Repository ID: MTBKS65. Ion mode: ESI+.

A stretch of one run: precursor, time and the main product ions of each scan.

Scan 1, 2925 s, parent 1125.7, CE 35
864.5 : 0.012, 900.6 : 0.016, 995.7 : 0.038, 996.7 : 0.086, 1038.9 : 0.020, 1039.8 : 0.027, 1063.7 : 0.013, 1066.1 : 0.087, 1066.9 : 0.648, 1067.7 : 1.000, 1096.6 : 0.017, 1097.7 : 0.058, 1106.6 : 0.123, 1107.8 : 0.301

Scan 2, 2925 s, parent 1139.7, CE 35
914.7 : 0.010, 1010.5 : 0.043, 1053.6 : 0.037, 1081.0 : 0.075, 1081.6 : 1.000, 1082.6 : 0.019, 1111.7 : 0.022, 1121.6 : 0.397

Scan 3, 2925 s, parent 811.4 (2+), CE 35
666.1 : 0.107, 679.9 : 0.243, 680.5 : 0.357, 723.1 : 0.095, 736.7 : 1.000, 737.5 : 0.203, 788.2 : 0.198, 793.3 : 0.058, 794.1 : 0.060, 1065.6 : 0.051, 1164.6 : 0.098, 1165.6 : 0.124, 1166.6 : 0.053, 1222.6 : 0.057

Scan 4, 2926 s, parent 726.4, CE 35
283.5 : 0.039, 351.4 : 0.032, 542.5 : 0.023, 608.4 : 0.266, 609.3 : 1.000, 613.5 : 0.022, 641.3 : 0.035, 657.5 : 0.054, 661.7 : 0.037, 667.3 : 0.043, 707.6 : 0.049, 709.7 : 0.075

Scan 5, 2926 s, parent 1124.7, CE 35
863.5 : 0.019, 864.6 : 0.017, 899.7 : 0.018, 994.5 : 0.061, 995.6 : 0.083, 1037.7 : 0.028, 1038.7 : 0.032, 1062.8 : 0.018, 1065.8 : 0.904, 1066.7 : 1.000, 1095.6 : 0.023, 1096.6 : 0.037, 1105.6 : 0.148, 1106.7 : 0.278

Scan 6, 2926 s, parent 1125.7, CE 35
864.6 : 0.020, 899.5 : 0.015, 995.6 : 0.049, 996.6 : 0.056, 1038.6 : 0.029, 1039.7 : 0.026, 1062.8 : 0.014, 1066.6 : 1.000, 1067.7 : 0.743, 1096.6 : 0.026, 1097.7 : 0.036, 1106.0 : 0.015, 1106.6 : 0.193, 1107.7 : 0.208

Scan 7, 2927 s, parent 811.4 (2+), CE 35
666.1 : 0.131, 680.1 : 0.482, 681.0 : 0.080, 722.4 : 0.066, 723.1 : 0.072, 736.7 : 1.000, 737.6 : 0.188, 788.3 : 0.161, 793.3 : 0.082, 1065.5 : 0.063, 1066.5 : 0.057, 1164.5 : 0.126, 1165.6 : 0.142, 1221.6 : 0.061

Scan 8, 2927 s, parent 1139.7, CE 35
914.5 : 0.014, 1010.6 : 0.041, 1053.6 : 0.033, 1081.6 : 1.000, 1082.7 : 0.013, 1111.6 : 0.033, 1121.6 : 0.376

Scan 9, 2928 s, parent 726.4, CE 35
267.3 : 0.080, 383.2 : 0.068, 469.5 : 0.076, 505.5 : 0.068, 513.6 : 0.057, 525.6 : 0.079, 557.5 : 0.055, 569.7 : 0.077, 572.4 : 0.068, 608.4 : 0.292, 609.3 : 1.000, 609.9 : 0.060, 679.5 : 0.126, 710.8 : 0.105

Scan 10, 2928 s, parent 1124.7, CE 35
863.7 : 0.018, 864.6 : 0.020, 898.6 : 0.019, 994.6 : 0.074, 995.7 : 0.058, 1037.6 : 0.031, 1038.6 : 0.034, 1062.7 : 0.013, 1065.7 : 1.000, 1066.6 : 0.843, 1095.6 : 0.034, 1096.7 : 0.037, 1105.7 : 0.227, 1106.6 : 0.212

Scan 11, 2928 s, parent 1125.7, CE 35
864.5 : 0.022, 899.6 : 0.016, 995.7 : 0.076, 996.8 : 0.028, 1038.7 : 0.040, 1039.6 : 0.021, 1062.6 : 0.016, 1066.0 : 0.135, 1066.7 : 1.000, 1067.6 : 0.570, 1096.6 : 0.037, 1097.6 : 0.020, 1106.6 : 0.249, 1107.7 : 0.151

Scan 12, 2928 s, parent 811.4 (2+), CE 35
666.1 : 0.124, 680.1 : 0.466, 681.0 : 0.144, 722.7 : 0.119, 736.7 : 1.000, 737.5 : 0.269, 788.2 : 0.165, 789.0 : 0.074, 793.3 : 0.088, 794.1 : 0.063, 1065.6 : 0.067, 1164.6 : 0.149, 1165.6 : 0.129, 1166.7 : 0.061
